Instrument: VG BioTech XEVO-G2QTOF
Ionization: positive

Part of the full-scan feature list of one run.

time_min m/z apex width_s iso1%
0.42 97.969 4.6e1 3 -
0.82 122.925 2.0e3 4 -
0.82 206.886 1.2e3 3 -
0.82 124.922 3.2e2 3 -
0.95 381.079 1.1e3 3 -
1.14 179.044 1.1e2 3 -
1.18 308.098 1.0e2 2 -
1.21 179.052 9.3e1 3 -
1.37 162.022 3.0e2 7 -
1.37 76.021 1.4e2 6 -
1.37 84.044 9.2e1 7 -
1.38 233.056 1.1e2 4 -
1.39 179.049 4.2e2 8 -
1.39 76.026 5.3e1 6 -
1.40 179.044 4.9e2 6 -
1.40 116.015 1.8e2 3 -
1.40 84.047 1.0e2 1 -
1.41 130.051 1.3e2 5 -
1.54 68.996 8.7e1 5 -
1.61 111.009 1.1e2 9 -
1.63 68.995 3.4e1 2 -
1.76 165.053 7.1e1 3 -
1.87 132.101 1.4e2 3 -
1.89 86.095 4.0e2 5 -
2.21 117.028 7.9e1 1 -
2.22 251.138 5.5e2 2 -
2.22 135.047 7.9e1 2 -
2.22 145.026 1.5e2 2 -
2.23 164.044 9.0e1 1 -
2.23 163.042 3.3e2 2 -
2.23 163.035 2.6e2 2 -
2.23 252.141 1.5e2 2 -
2.23 117.032 1.5e2 1 -
2.23 135.042 6.6e1 2 -
2.24 89.106 1.7e2 2 -
2.24 145.030 1.2e2 1 -
2.27 103.053 1.5e2 4 -
2.27 93.070 2.7e1 2 -
2.28 120.080 2.2e3 4 7
2.29 166.086 3.7e2 2 16
2.43 163.038 5.0e2 3 -
2.43 252.145 1.3e2 1 -
2.43 89.038 3.6e1 3 -
2.44 251.135 4.0e2 4 -
2.44 234.111 1.6e2 3 -
2.44 135.043 1.6e2 4 -
2.44 72.081 8.3e1 1 -
2.56 206.046 1.9e2 2 -
2.56 160.039 1.2e2 3 -
2.69 177.053 3.0e2 2 -
2.70 265.153 2.4e2 3 -
2.82 146.058 2.2e2 3 -
2.88 709.225 6.9e1 2 -
2.94 303.050 9.6e2 3 13
2.96 466.109 9.2e1 1 -
2.97 627.145 1.5e2 1 -
3.09 118.034 1.3e2 4 -
3.09 77.038 9.5e1 4 -
3.10 163.039 6.4e3 4 10
3.10 145.028 3.0e3 4 14
3.10 135.044 2.1e3 5 10
3.10 117.033 1.7e3 6 8
3.10 89.039 1.3e3 6 -
3.10 107.049 3.4e2 3 -
3.10 79.054 1.8e2 4 -
3.12 90.037 6.0e1 5 -
3.13 107.051 7.7e1 5 -
3.13 136.051 7.7e1 5 -
3.15 147.038 5.4e1 2 -
3.17 147.043 7.9e1 3 -
3.25 163.045 1.0e2 2 -
3.27 117.029 6.1e1 3 -
3.36 118.038 3.1e1 3 -
3.39 135.044 4.4e2 5 18
3.39 89.038 3.0e2 5 -
3.39 79.054 4.9e1 2 -
3.40 163.038 2.2e3 2 12
3.40 145.028 9.0e2 2 -
3.40 117.032 4.8e2 4 -
3.40 90.043 6.4e1 2 -
3.41 107.049 1.3e2 3 -
3.53 235.181 1.4e3 3 -
3.54 86.096 9.4e2 3 -
3.66 934.244 1.6e2 6 -
3.67 804.208 3.7e1 2 -
3.67 932.235 5.5e2 3 43
3.68 639.117 5.1e1 2 -
3.69 934.262 7.5e1 2 -
3.71 852.289 9.2e1 2 -
3.71 935.251 6.0e1 3 -
3.71 705.235 4.3e1 5 -
3.72 932.245 4.4e2 3 -
3.75 919.239 1.4e2 1 -
3.92 303.050 1.9e3 4 -
3.92 304.046 1.1e2 3 -
3.92 612.155 9.9e1 2 -
3.92 129.055 5.4e1 4 -
3.93 611.161 2.9e2 2 -
3.93 304.053 2.8e2 3 -
4.08 303.050 1.7e3 2 18
4.09 229.049 9.8e1 2 -
4.12 287.056 1.3e4 4 20
4.12 450.105 6.5e2 4 29
4.12 449.109 3.5e3 4 28
4.13 286.053 8.5e1 4 -
4.13 153.019 2.6e2 6 -
4.14 135.045 7.8e1 4 -
4.21 450.109 1.3e2 3 38
4.32 511.193 1.1e2 3 -
4.32 529.198 5.5e1 2 -
4.43 649.224 9.8e1 3 -
4.48 835.286 2.6e2 1 -
4.50 271.059 1.1e3 2 -
4.51 433.114 2.2e2 2 -
4.59 463.124 2.9e2 2 -
4.60 301.066 3.3e2 3 -
4.61 301.075 3.0e2 4 -
4.66 632.211 5.1e2 2 -
4.67 632.220 5.9e2 2 -
4.67 634.208 8.5e1 2 -
4.78 525.153 7.3e1 2 -
4.79 122.025 1.8e2 1 -
4.79 527.194 1.2e2 2 -
4.79 650.232 6.2e1 2 -
4.80 648.210 1.5e3 2 38
4.80 649.184 1.3e2 1 -
4.80 630.186 4.2e1 3 -
4.80 481.187 7.5e1 2 -
4.80 651.227 3.8e1 2 -
4.81 499.190 5.9e1 3 -
4.88 509.190 5.4e1 3 -
4.88 463.175 1.8e1 1 -
4.89 122.024 1.1e2 1 -
4.89 650.211 1.3e2 1 -
4.90 630.204 9.5e1 3 -
4.90 651.238 1.9e1 4 -
4.91 527.193 8.8e1 3 -
5.08 528.190 4.9e1 3 -
5.09 608.157 1.1e2 3 -
5.09 527.193 7.7e1 3 -
5.10 607.145 3.2e2 4 -
5.20 155.086 1.4e2 3 -
5.25 145.066 2.0e1 2 -
5.26 509.183 1.0e3 5 -
5.27 473.165 1.3e2 2 -
5.27 445.164 4.1e1 3 -
5.28 510.180 2.1e2 3 45
5.28 171.081 9.3e1 3 -
5.33 475.171 1.9e2 3 -
5.33 465.199 1.6e2 2 -
5.33 592.172 1.5e2 3 -
5.34 493.190 4.6e2 2 -
5.49 509.175 2.2e2 3 -
5.51 482.175 6.6e1 5 -
5.52 481.192 2.9e2 3 -
5.53 509.180 5.1e2 7 16
5.53 491.175 1.1e2 5 -
5.55 527.193 1.6e3 6 37
5.55 485.188 3.8e1 6 -
5.56 510.193 1.5e2 4 -
5.59 491.152 4.0e1 6 -
5.68 481.184 4.3e1 2 -
5.68 463.161 4.6e1 5 -
5.70 509.189 2.4e2 5 -
5.70 491.165 1.4e2 4 -
5.70 463.182 1.0e2 4 -
5.73 493.178 4.1e1 3 -
5.73 509.178 3.4e2 4 -
5.76 511.198 1.5e2 5 -
5.80 597.203 2.4e2 1 -
5.88 609.167 7.3e2 6 31
5.88 465.189 2.8e2 4 -
5.88 511.205 1.6e2 5 -
5.89 493.194 1.3e2 6 -
5.89 494.197 1.2e2 4 -
5.89 591.158 8.9e1 4 -
5.90 483.201 2.1e3 7 28
5.90 591.142 1.0e2 5 -
5.91 484.200 4.3e2 8 -
5.92 611.152 7.4e1 4 -
5.93 610.179 1.9e2 3 -
5.95 512.203 9.7e1 4 -
5.96 511.196 5.5e1 4 -
6.04 491.169 1.1e3 3 44
6.04 509.178 1.0e3 3 30
6.04 492.148 8.0e1 2 -
6.05 510.170 1.1e2 3 -
6.07 171.083 6.5e1 3 -
6.33 511.186 1.2e2 1 -
6.35 509.181 9.9e2 3 35
6.63 449.193 1.2e2 3 -
6.64 493.188 7.6e2 4 -
6.65 527.192 1.6e3 2 33
6.65 491.171 2.6e2 2 -
6.65 510.180 2.4e2 2 -
6.65 171.079 1.2e2 2 -
6.67 466.152 4.2e1 3 -
6.67 185.099 6.4e1 5 -
6.84 509.191 1.4e2 2 -
7.71 475.165 1.3e2 1 -
7.73 451.172 3.1e2 2 -
7.73 171.081 2.0e2 5 -
7.73 476.171 9.5e1 4 -
7.73 157.099 6.1e1 2 -
7.74 511.195 2.3e3 5 34
7.74 493.186 1.5e3 4 31
7.74 494.182 3.5e2 5 -
7.74 475.177 2.9e2 4 -
7.74 169.061 4.4e1 2 -
7.74 209.100 5.4e1 4 -
7.74 145.102 4.6e1 4 -
7.74 185.095 4.3e1 4 -
7.78 494.167 3.5e1 3 -
7.81 511.209 3.2e2 1 -
10.94 95.086 6.3e1 8 -
11.23 149.931 2.2e2 4 -
11.39 108.903 7.7e1 7 -
11.51 149.021 4.2e2 4 -
11.71 147.933 1.6e2 9 -
11.72 106.908 5.1e1 3 -
11.74 108.905 1.0e2 1 -
11.77 108.903 9.3e1 7 -
11.91 338.341 3.7e2 4 -
11.98 149.929 2.3e2 4 -
11.99 149.934 8.1e1 5 -
12.11 108.901 6.4e1 6 -
12.13 106.905 5.9e1 5 -
12.16 108.907 7.5e1 6 -
12.18 147.931 2.2e2 9 -
12.38 106.901 5.3e1 5 -
12.39 108.902 4.9e1 2 -
12.54 147.930 1.9e2 6 -
12.56 108.904 9.5e1 3 -
12.68 147.929 1.5e2 3 -
12.70 149.930 1.7e2 7 -
12.71 149.933 2.0e2 3 -
12.71 106.903 7.9e1 7 -
12.72 106.910 4.0e1 3 -
13.12 141.960 1.3e2 6 -
13.20 117.935 3.9e1 11 -
13.27 97.969 7.3e1 9 -
13.72 97.971 5.8e1 6 -
13.86 97.970 5.6e1 5 -
14.03 97.968 6.6e1 6 -
14.49 97.970 4.7e1 5 -
14.86 97.968 2.9e1 6 -
